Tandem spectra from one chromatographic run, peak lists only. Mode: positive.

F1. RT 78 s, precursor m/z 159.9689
M/Z | 144.080 | 143.074 | 117.064 | 115.055 | 145.084 | 116.056 | 72.938 | 155.062 | 127.054 | 145.067 | 91.056 | 89.039 | 90.947 | 97.970
Relative | 1000 | 521 | 245 | 193 | 143 | 132 | 97 | 83 | 82 | 73 | 54 | 49 | 42 | 41

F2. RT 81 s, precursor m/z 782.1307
M/Z | 144.081 | 161.107 | 145.084 | 622.026 | 623.031 | 162.112
Relative | 1000 | 233 | 174 | 150 | 53 | 31

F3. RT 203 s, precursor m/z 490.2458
M/Z | 490.245 | 472.234 | 340.190 | 436.215 | 430.223 | 342.206 | 343.211 | 308.164 | 323.184 | 352.194 | 454.216 | 187.118 | 437.227
Relative | 1000 | 444 | 178 | 164 | 125 | 92 | 75 | 68 | 65 | 62 | 62 | 56 | 55

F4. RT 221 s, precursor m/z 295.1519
M/Z | 267.102 | 249.092 | 225.091 | 221.096 | 207.081 | 173.062 | 277.084 | 268.106 | 250.096 | 247.135 | 105.069 | 222.100 | 278.095 | 197.094 | 239.108 | 179.087 | 135.045 | 231.085 | 137.096 | 210.068 | 249.049 | 201.092 | 183.119 | 226.097 | 211.076 | 193.080 | 295.150 | 208.083
Relative | 1000 | 571 | 519 | 403 | 228 | 171 | 150 | 138 | 97 | 81 | 76 | 75 | 74 | 68 | 65 | 65 | 63 | 60 | 56 | 51 | 49 | 48 | 48 | 48 | 46 | 44 | 44 | 44

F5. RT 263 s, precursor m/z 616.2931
M/Z | 616.292 | 598.277 | 580.266 | 540.016 | 478.226 | 256.172 | 314.175 | 311.145 | 137.059 | 599.288 | 133.066 | 315.176 | 253.113 | 466.225 | 558.019 | 475.991 | 123.046 | 329.075 | 197.081 | 467.227 | 415.971 | 136.085 | 365.204 | 411.976 | 228.137 | 478.008
Relative | 1000 | 283 | 120 | 118 | 101 | 99 | 95 | 89 | 86 | 86 | 80 | 79 | 72 | 71 | 64 | 63 | 61 | 59 | 54 | 54 | 51 | 50 | 50 | 48 | 48 | 47

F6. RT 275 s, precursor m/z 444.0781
M/Z | 259.046 | 213.056 | 235.036 | 250.040 | 253.048 | 268.051 | 241.035 | 123.041 | 214.061 | 171.031 | 153.020 | 255.123 | 237.111 | 209.079 | 123.081 | 179.065 | 232.027 | 236.040 | 253.143
Relative | 1000 | 309 | 301 | 164 | 100 | 95 | 78 | 69 | 68 | 55 | 54 | 51 | 48 | 44 | 40 | 37 | 36 | 35 | 35

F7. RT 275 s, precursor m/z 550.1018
M/Z | 259.047 | 250.042 | 347.058 | 356.064 | 268.052 | 213.057 | 260.050 | 338.051 | 323.005 | 193.087 | 181.087 | 237.111 | 241.034 | 197.082 | 137.059 | 209.079 | 348.065 | 175.031 | 121.062 | 214.062 | 324.997 | 309.133 | 179.066
Relative | 1000 | 179 | 161 | 149 | 128 | 91 | 69 | 57 | 53 | 52 | 47 | 47 | 44 | 41 | 37 | 36 | 36 | 34 | 34 | 33 | 33 | 31 | 30

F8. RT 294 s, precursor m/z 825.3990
M/Z | 148.113 | 825.402 | 149.115 | 133.090
Relative | 1000 | 234 | 102 | 30

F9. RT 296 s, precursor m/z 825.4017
M/Z | 148.113 | 825.400 | 149.116
Relative | 1000 | 178 | 116

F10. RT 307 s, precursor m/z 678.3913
M/Z | 148.113 | 192.102 | 374.212 | 678.393 | 346.216 | 164.109 | 123.043 | 197.082 | 137.059 | 149.117 | 181.083 | 277.195 | 193.106 | 131.052 | 237.111 | 204.105 | 373.204 | 617.351 | 216.100 | 233.130 | 281.100 | 216.142 | 325.160 | 189.153 | 223.104 | 255.119 | 269.141 | 209.076
Relative | 1000 | 450 | 190 | 160 | 150 | 130 | 104 | 95 | 79 | 78 | 77 | 74 | 70 | 64 | 56 | 54 | 52 | 45 | 44 | 43 | 43 | 42 | 41 | 39 | 38 | 38 | 38 | 38

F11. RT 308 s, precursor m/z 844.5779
M/Z | 844.576 | 826.569 | 828.569 | 827.565 | 842.559 | 271.117 | 195.102 | 409.245 | 197.084 | 181.087 | 587.324
Relative | 1000 | 129 | 60 | 49 | 40 | 31 | 30 | 27 | 26 | 23 | 22

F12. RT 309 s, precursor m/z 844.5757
M/Z | 844.577 | 826.567 | 148.116 | 827.571 | 123.040 | 197.082 | 236.142 | 842.585 | 195.102 | 255.128 | 455.224
Relative | 1000 | 94 | 34 | 34 | 33 | 32 | 26 | 26 | 25 | 25 | 24

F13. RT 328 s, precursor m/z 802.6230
M/Z | 802.621 | 165.054 | 386.297 | 123.043 | 181.085 | 784.615 | 251.128 | 369.190 | 137.057 | 197.082 | 367.172 | 353.158 | 415.211 | 327.144 | 157.018 | 441.220 | 425.214 | 395.203 | 387.297 | 161.131 | 766.604
Relative | 1000 | 115 | 78 | 72 | 71 | 63 | 62 | 56 | 56 | 53 | 48 | 46 | 46 | 46 | 45 | 45 | 44 | 44 | 43 | 43 | 40

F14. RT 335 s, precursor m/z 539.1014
M/Z | 539.101 | 153.020 | 389.107 | 387.093 | 415.087 | 497.090 | 171.030 | 390.108 | 388.094 | 181.085 | 237.113 | 123.042 | 286.052 | 195.100 | 137.056 | 270.051
Relative | 1000 | 226 | 72 | 62 | 32 | 30 | 18 | 14 | 10 | 10 | 8 | 8 | 7 | 7 | 7 | 7

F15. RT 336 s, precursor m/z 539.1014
M/Z | 539.102 | 415.085 | 153.019 | 389.105 | 387.089 | 416.089 | 433.094 | 390.108 | 171.031 | 285.042 | 388.093 | 257.047 | 497.089 | 154.020 | 417.100 | 237.112 | 431.081
Relative | 1000 | 334 | 229 | 208 | 77 | 59 | 53 | 48 | 29 | 24 | 22 | 21 | 16 | 15 | 12 | 10 | 10

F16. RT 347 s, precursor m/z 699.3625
M/Z | 699.359 | 437.197 | 123.041 | 197.080 | 177.091 | 193.085 | 209.079 | 323.149 | 137.060 | 295.151 | 222.086 | 251.126 | 341.161 | 369.188 | 191.068 | 235.094 | 385.164 | 383.169 | 181.083 | 537.334 | 438.202
Relative | 1000 | 276 | 189 | 105 | 97 | 94 | 85 | 83 | 79 | 79 | 66 | 66 | 64 | 63 | 62 | 58 | 57 | 55 | 53 | 53 | 53

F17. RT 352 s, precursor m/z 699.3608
M/Z | 699.364 | 537.308 | 538.309 | 209.078 | 197.082 | 123.042 | 181.082 | 267.120 | 353.164 | 253.110 | 137.060 | 237.113 | 265.141 | 211.097 | 323.150 | 179.074 | 696.553 | 295.160 | 369.194 | 347.096 | 177.095 | 440.351 | 421.139 | 307.124 | 123.081 | 281.107 | 311.148 | 187.100
Relative | 1000 | 63 | 33 | 30 | 26 | 25 | 25 | 21 | 19 | 19 | 17 | 17 | 16 | 15 | 15 | 13 | 12 | 12 | 11 | 11 | 11 | 11 | 10 | 10 | 10 | 9 | 9 | 9

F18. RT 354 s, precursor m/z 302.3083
M/Z | 302.308 | 284.298 | 107.087 | 139.009 | 102.093 | 164.041
Relative | 1000 | 109 | 100 | 69 | 51 | 37

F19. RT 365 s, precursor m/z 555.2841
M/Z | 553.117 | 429.105 | 153.021 | 403.123 | 430.103 | 123.083 | 137.059 | 181.087 | 311.142 | 237.113 | 537.089 | 221.045 | 177.091 | 553.261 | 253.111 | 171.029 | 207.064 | 209.080 | 553.307 | 538.079 | 401.106 | 265.106 | 197.083 | 253.143 | 404.123 | 125.022 | 198.046 | 121.064
Relative | 1000 | 311 | 308 | 240 | 172 | 128 | 94 | 88 | 83 | 78 | 76 | 69 | 65 | 65 | 63 | 61 | 57 | 57 | 57 | 56 | 52 | 50 | 48 | 47 | 47 | 46 | 45 | 45

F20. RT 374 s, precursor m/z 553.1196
M/Z | 553.118 | 415.083 | 167.036 | 221.047 | 193.052 | 389.109 | 235.062 | 123.043 | 433.099 | 207.067 | 387.092 | 137.060 | 416.087 | 181.053 | 257.047 | 153.019 | 235.100 | 131.050 | 265.108 | 197.080 | 309.134 | 185.044 | 388.093 | 267.121 | 511.111 | 168.041 | 181.086 | 222.051
Relative | 1000 | 229 | 202 | 182 | 127 | 76 | 55 | 39 | 38 | 38 | 38 | 33 | 32 | 30 | 28 | 27 | 18 | 17 | 17 | 17 | 16 | 16 | 15 | 15 | 15 | 14 | 14 | 14

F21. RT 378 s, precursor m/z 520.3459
M/Z | 184.076 | 104.108 | 520.344 | 125.001 | 185.078 | 502.340
Relative | 1000 | 214 | 135 | 56 | 46 | 44

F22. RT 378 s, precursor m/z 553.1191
M/Z | 553.120 | 429.100 | 415.087 | 403.127 | 167.036 | 153.019 | 389.106 | 447.116 | 137.060 | 416.097 | 123.042 | 401.116 | 267.121 | 171.032 | 235.061 | 179.105 | 193.053 | 181.085 | 430.102 | 279.122 | 404.125 | 295.160 | 181.052 | 123.079 | 221.047 | 193.085 | 365.198 | 253.110
Relative | 1000 | 197 | 148 | 124 | 97 | 80 | 76 | 71 | 52 | 44 | 42 | 42 | 38 | 36 | 36 | 35 | 35 | 34 | 34 | 30 | 27 | 27 | 26 | 26 | 25 | 24 | 24 | 22

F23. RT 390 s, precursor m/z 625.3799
M/Z | 622.037 | 623.041 | 540.013 | 558.023 | 477.998
Relative | 1000 | 222 | 128 | 42 | 40

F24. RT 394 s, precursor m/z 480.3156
M/Z | 339.294 | 340.299 | 308.300 | 163.041 | 155.012 | 137.024 | 191.037 | 313.281 | 309.305 | 123.042 | 98.985 | 173.024 | 341.294 | 95.085 | 277.142 | 149.135 | 293.148 | 255.126 | 83.087 | 149.098 | 405.232 | 477.332 | 195.106 | 221.118 | 477.300 | 237.114 | 480.319 | 225.076
Relative | 1000 | 241 | 172 | 91 | 80 | 76 | 68 | 52 | 52 | 48 | 48 | 48 | 48 | 42 | 41 | 38 | 37 | 34 | 33 | 33 | 33 | 33 | 33 | 33 | 31 | 31 | 31 | 30

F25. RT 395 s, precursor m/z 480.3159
M/Z | 339.293 | 163.041 | 340.296 | 137.025 | 191.038 | 308.299 | 313.282 | 121.103 | 109.104 | 477.305 | 123.082 | 124.017 | 95.087 | 478.301 | 165.094 | 173.024 | 138.030 | 293.134 | 181.086 | 309.299 | 195.102 | 311.262 | 181.049 | 69.071 | 237.111 | 209.081 | 365.196 | 149.134
Relative | 1000 | 427 | 322 | 273 | 209 | 204 | 123 | 116 | 105 | 61 | 58 | 55 | 54 | 50 | 47 | 47 | 46 | 44 | 44 | 44 | 42 | 41 | 40 | 39 | 39 | 37 | 36 | 36

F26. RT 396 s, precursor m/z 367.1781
M/Z | 365.274 | 347.264 | 237.115 | 209.081 | 123.082 | 135.120 | 123.042 | 137.059 | 165.093 | 165.054 | 194.133 | 109.102 | 181.084 | 121.104 | 269.071 | 365.203 | 97.062 | 109.065
Relative | 1000 | 123 | 112 | 102 | 92 | 78 | 70 | 64 | 61 | 51 | 47 | 45 | 44 | 41 | 41 | 40 | 39 | 39

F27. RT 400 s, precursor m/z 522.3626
M/Z | 184.076 | 104.109 | 522.363 | 125.002 | 185.079 | 86.098 | 504.353 | 339.295
Relative | 1000 | 245 | 117 | 58 | 57 | 44 | 43 | 32

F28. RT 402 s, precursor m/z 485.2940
M/Z | 313.278 | 155.012 | 314.281 | 173.024 | 98.986 | 123.044 | 209.081 | 237.119 | 181.088 | 95.087 | 315.290 | 123.118
Relative | 1000 | 144 | 108 | 57 | 57 | 45 | 42 | 40 | 39 | 35 | 35 | 32

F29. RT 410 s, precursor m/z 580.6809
M/Z | 580.683 | 578.677 | 133.088 | 209.080 | 89.061 | 121.068 | 551.335 | 165.091 | 247.208 | 123.044 | 551.996 | 323.152 | 124.083 | 301.148 | 163.079 | 579.004 | 451.239 | 147.083 | 307.167 | 179.071 | 193.087 | 552.332 | 177.094 | 305.108 | 191.114 | 237.116 | 137.060 | 279.127
Relative | 1000 | 205 | 182 | 176 | 168 | 125 | 118 | 114 | 112 | 111 | 84 | 81 | 80 | 79 | 74 | 74 | 70 | 68 | 68 | 66 | 66 | 65 | 63 | 63 | 62 | 61 | 58 | 58

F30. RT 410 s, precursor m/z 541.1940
M/Z | 221.048 | 193.053 | 167.036 | 194.056 | 222.050 | 141.056
Relative | 1000 | 634 | 358 | 101 | 99 | 33

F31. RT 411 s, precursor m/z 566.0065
M/Z | 566.003 | 564.333 | 121.067 | 181.086 | 451.242 | 495.264 | 209.084 | 207.067 | 563.998 | 193.051 | 123.044 | 295.146 | 407.206 | 539.289 | 323.151 | 563.391 | 221.051 | 237.151 | 235.065 | 309.133 | 364.188 | 277.099 | 429.107 | 113.061 | 337.182 | 225.078 | 305.147 | 181.050
Relative | 1000 | 170 | 152 | 151 | 135 | 111 | 105 | 95 | 95 | 89 | 71 | 71 | 70 | 69 | 68 | 68 | 63 | 61 | 59 | 58 | 57 | 57 | 54 | 52 | 51 | 50 | 49 | 48

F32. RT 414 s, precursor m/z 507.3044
M/Z | 507.305 | 123.082 | 505.346 | 505.299 | 123.043 | 263.129 | 133.083 | 193.084 | 237.117 | 97.065 | 183.067 | 171.037 | 159.116 | 177.127 | 137.096 | 243.130 | 339.293 | 225.163 | 197.079 | 177.098 | 193.122
Relative | 1000 | 272 | 243 | 232 | 211 | 190 | 159 | 147 | 145 | 144 | 136 | 128 | 124 | 124 | 122 | 122 | 122 | 121 | 119 | 118 | 118

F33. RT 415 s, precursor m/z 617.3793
M/Z | 617.377 | 540.013 | 477.989 | 133.089 | 558.019 | 475.991 | 614.375 | 121.066 | 455.995 | 393.977 | 615.313 | 247.213 | 181.085 | 415.977 | 295.157 | 209.080 | 123.043 | 147.085 | 195.101 | 413.988 | 451.234 | 163.080 | 189.168 | 253.114 | 137.060 | 312.155 | 123.081 | 269.149
Relative | 1000 | 100 | 39 | 29 | 26 | 25 | 23 | 23 | 21 | 21 | 21 | 20 | 20 | 19 | 17 | 17 | 17 | 16 | 16 | 16 | 16 | 15 | 14 | 14 | 14 | 13 | 13 | 13

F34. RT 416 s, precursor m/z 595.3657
M/Z | 595.365 | 121.065 | 133.087 | 123.042 | 137.057 | 295.175 | 223.097 | 253.119 | 593.365 | 177.116 | 177.089 | 123.082 | 87.047 | 89.061 | 181.091 | 329.166 | 592.354 | 267.123 | 163.075 | 237.113 | 349.207 | 195.101 | 323.140 | 593.093 | 277.167 | 325.168 | 147.082 | 243.119
Relative | 1000 | 36 | 32 | 30 | 22 | 20 | 16 | 16 | 16 | 16 | 16 | 15 | 14 | 13 | 13 | 13 | 13 | 13 | 13 | 12 | 12 | 12 | 12 | 12 | 12 | 11 | 11 | 11

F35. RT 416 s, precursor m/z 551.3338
M/Z | 551.341 | 523.273 | 525.285 | 549.344 | 193.086 | 197.081 | 507.244 | 495.270 | 535.286 | 123.044 | 549.657 | 347.265 | 89.060 | 509.278 | 97.065 | 233.073 | 247.207 | 549.262 | 133.087 | 452.234 | 465.237 | 255.123 | 237.113 | 221.111 | 333.089 | 524.282 | 267.122 | 121.065
Relative | 1000 | 121 | 52 | 51 | 50 | 45 | 45 | 40 | 39 | 37 | 35 | 34 | 33 | 33 | 30 | 30 | 30 | 29 | 28 | 28 | 28 | 26 | 25 | 25 | 25 | 24 | 23 | 23

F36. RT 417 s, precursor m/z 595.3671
M/Z | 595.369 | 133.087 | 123.043 | 592.350 | 123.081 | 121.064 | 295.169 | 277.103 | 181.087 | 267.124 | 291.236 | 193.086 | 237.111 | 293.181 | 209.078 | 351.178 | 566.339 | 551.312 | 89.061 | 592.850 | 247.215 | 135.082 | 137.060 | 195.099 | 311.152 | 323.153 | 263.126 | 293.143
Relative | 1000 | 40 | 38 | 33 | 31 | 25 | 25 | 24 | 24 | 22 | 22 | 21 | 20 | 20 | 19 | 19 | 18 | 17 | 17 | 16 | 16 | 15 | 15 | 15 | 15 | 15 | 15 | 15

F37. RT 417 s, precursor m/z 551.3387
M/Z | 523.276 | 123.042 | 549.331 | 525.224 | 525.290 | 195.103 | 549.393 | 548.322 | 123.082 | 197.081 | 235.133 | 526.293 | 177.119 | 247.207 | 277.175 | 509.258 | 524.247 | 522.309 | 425.227 | 307.156 | 536.274 | 179.067 | 193.085 | 181.089 | 453.271 | 535.284 | 495.285 | 256.131
Relative | 1000 | 470 | 381 | 295 | 293 | 291 | 270 | 267 | 265 | 255 | 249 | 249 | 240 | 240 | 219 | 217 | 208 | 200 | 198 | 192 | 190 | 189 | 185 | 179 | 177 | 177 | 175 | 173

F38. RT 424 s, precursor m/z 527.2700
M/Z | 107.050 | 253.126 | 267.142 | 149.097 | 123.045 | 247.208 | 341.309 | 265.125 | 291.237 | 121.068 | 225.093 | 209.083 | 268.147 | 279.139 | 165.092 | 137.059 | 254.135 | 342.312 | 108.055 | 221.123 | 93.069 | 147.081 | 237.094 | 261.131 | 173.097 | 295.133 | 139.077 | 266.136
Relative | 1000 | 589 | 352 | 320 | 212 | 184 | 184 | 163 | 146 | 145 | 137 | 127 | 121 | 120 | 116 | 107 | 103 | 100 | 97 | 97 | 91 | 90 | 88 | 86 | 83 | 83 | 81 | 81

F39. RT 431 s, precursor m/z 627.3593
M/Z | 133.066 | 269.157 | 107.049 | 268.151 | 251.144 | 255.142 | 624.039 | 253.123 | 307.138 | 231.177 | 137.059 | 123.045 | 147.082 | 209.083 | 197.080 | 181.087 | 121.064 | 624.385 | 123.082 | 253.160 | 261.130 | 267.141 | 329.161 | 341.156 | 177.094 | 323.148 | 625.337 | 327.160
Relative | 1000 | 623 | 427 | 373 | 304 | 303 | 234 | 223 | 220 | 212 | 200 | 193 | 192 | 187 | 182 | 175 | 172 | 167 | 165 | 156 | 155 | 152 | 147 | 146 | 132 | 132 | 130 | 125

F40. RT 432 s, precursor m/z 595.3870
M/Z | 595.388 | 133.066 | 107.050 | 123.044 | 231.178 | 281.159 | 147.081 | 309.155 | 105.072 | 291.148 | 137.058 | 309.210 | 237.112 | 195.103 | 223.098 | 203.182 | 593.350 | 593.403 | 179.071 | 293.155 | 187.079 | 265.111 | 233.114 | 267.116 | 283.175 | 232.181 | 193.082 | 341.164
Relative | 1000 | 283 | 188 | 85 | 83 | 78 | 78 | 74 | 69 | 66 | 59 | 53 | 48 | 45 | 45 | 44 | 44 | 42 | 41 | 41 | 40 | 38 | 38 | 38 | 37 | 37 | 36 | 35

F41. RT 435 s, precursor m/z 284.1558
M/Z | 254.145 | 224.134 | 217.125 | 210.117 | 202.103 | 209.110 | 233.139 | 231.140 | 225.138 | 195.094 | 216.118 | 245.140 | 203.109 | 255.146 | 223.110 | 221.109 | 196.103 | 211.120 | 218.132 | 197.108 | 219.137 | 204.116 | 201.095 | 188.087 | 214.102 | 243.142 | 230.117 | 194.088
Relative | 1000 | 951 | 541 | 533 | 348 | 299 | 278 | 263 | 248 | 162 | 144 | 134 | 118 | 112 | 109 | 92 | 69 | 66 | 56 | 52 | 47 | 45 | 44 | 42 | 39 | 38 | 37 | 32

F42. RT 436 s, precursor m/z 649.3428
M/Z | 649.343 | 401.163 | 402.166 | 383.152 | 195.101 | 329.163 | 123.044 | 631.334 | 137.058 | 255.129 | 107.050 | 277.107 | 371.146 | 223.103 | 297.145 | 197.085 | 525.287 | 647.333 | 193.089 | 325.164 | 289.107
Relative | 1000 | 935 | 177 | 140 | 50 | 44 | 44 | 43 | 41 | 40 | 35 | 34 | 34 | 31 | 31 | 30 | 29 | 29 | 29 | 29 | 28

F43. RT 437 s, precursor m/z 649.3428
M/Z | 649.342 | 401.162 | 402.164 | 383.151 | 631.332 | 107.050 | 329.161 | 384.159
Relative | 1000 | 847 | 159 | 70 | 41 | 31 | 26 | 26

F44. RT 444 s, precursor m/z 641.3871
M/Z | 641.388 | 187.038 | 181.086 | 237.112 | 123.043 | 197.083 | 309.141 | 339.144 | 133.067 | 639.427 | 638.588 | 179.069 | 253.124 | 597.397 | 137.056 | 341.156 | 277.115 | 340.158 | 639.384 | 295.143 | 313.159 | 353.202 | 195.092 | 209.081 | 322.274 | 323.151 | 381.199 | 639.588
Relative | 1000 | 123 | 101 | 91 | 88 | 87 | 49 | 46 | 45 | 44 | 43 | 43 | 43 | 37 | 36 | 35 | 34 | 34 | 34 | 33 | 33 | 33 | 32 | 32 | 32 | 31 | 31 | 30

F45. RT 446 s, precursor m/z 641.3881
M/Z | 641.386 | 209.082 | 137.059 | 197.080 | 193.086 | 639.403 | 187.038 | 283.120 | 329.160 | 181.091 | 341.158 | 355.296 | 133.086 | 255.122 | 337.204 | 219.134 | 123.045 | 309.131 | 223.097 | 339.185 | 639.343 | 313.167 | 121.064 | 219.097 | 639.612 | 205.123 | 638.585 | 183.064
Relative | 1000 | 103 | 95 | 95 | 95 | 87 | 74 | 74 | 72 | 72 | 72 | 62 | 61 | 58 | 56 | 53 | 52 | 51 | 50 | 50 | 49 | 47 | 46 | 44 | 43 | 42 | 41 | 41

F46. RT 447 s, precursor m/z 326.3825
M/Z | 326.382 | 186.224 | 184.208 | 119.091 | 95.018 | 187.228 | 121.062 | 123.042 | 77.006 | 136.051 | 133.105 | 197.081 | 123.083 | 179.104 | 193.089 | 183.062 | 97.066 | 123.120 | 147.117 | 211.084
Relative | 1000 | 206 | 37 | 26 | 23 | 21 | 20 | 19 | 18 | 17 | 16 | 14 | 14 | 14 | 13 | 12 | 12 | 12 | 11 | 11

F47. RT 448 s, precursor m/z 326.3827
M/Z | 326.382 | 186.224 | 123.080 | 187.224 | 123.043 | 184.208 | 121.063 | 193.087 | 183.062 | 95.086 | 131.088 | 255.123 | 123.118 | 181.084 | 111.083 | 137.100 | 125.095 | 149.099
Relative | 1000 | 294 | 48 | 27 | 20 | 16 | 14 | 13 | 13 | 12 | 12 | 12 | 12 | 11 | 11 | 11 | 9 | 9

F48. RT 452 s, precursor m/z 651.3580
M/Z | 651.357 | 401.162 | 402.164 | 383.152 | 633.348 | 184.075 | 403.170
Relative | 1000 | 744 | 216 | 98 | 56 | 31 | 30

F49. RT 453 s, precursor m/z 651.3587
M/Z | 651.358 | 401.163 | 402.166 | 383.151 | 184.075 | 633.347 | 137.058 | 527.310 | 289.107 | 649.358 | 267.123 | 123.044 | 384.154 | 209.083 | 403.168
Relative | 1000 | 722 | 143 | 82 | 55 | 48 | 39 | 35 | 29 | 29 | 24 | 23 | 22 | 22 | 22

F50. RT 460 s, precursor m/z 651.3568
M/Z | 401.162 | 651.357 | 402.169 | 123.045 | 649.352 | 295.153 | 209.084 | 403.173 | 211.093 | 277.110 | 323.156 | 179.069 | 649.474 | 379.170 | 293.143 | 295.122 | 313.164 | 335.188 | 223.097 | 137.056 | 251.091 | 255.123 | 237.116 | 383.151 | 109.065 | 197.083 | 183.063 | 397.190
Relative | 1000 | 519 | 182 | 116 | 107 | 104 | 100 | 95 | 85 | 84 | 80 | 80 | 75 | 75 | 74 | 73 | 70 | 68 | 67 | 64 | 63 | 61 | 61 | 60 | 59 | 58 | 56 | 56

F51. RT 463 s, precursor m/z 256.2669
M/Z | 256.266 | 102.094 | 88.078 | 137.129 | 172.175 | 97.071 | 137.096 | 177.092
Relative | 1000 | 126 | 99 | 49 | 36 | 35 | 33 | 32

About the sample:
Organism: Ceratotherium simum simum
Mass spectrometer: maXis
Preparation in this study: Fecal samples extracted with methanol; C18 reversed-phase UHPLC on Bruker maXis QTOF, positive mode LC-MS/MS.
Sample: extract: methanol; method: C18 UHPLC, Bruker maXis QTOF, positive mode; material: feces
Data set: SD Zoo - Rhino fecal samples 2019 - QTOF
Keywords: rhino, transition, fecal metabolome
Accession: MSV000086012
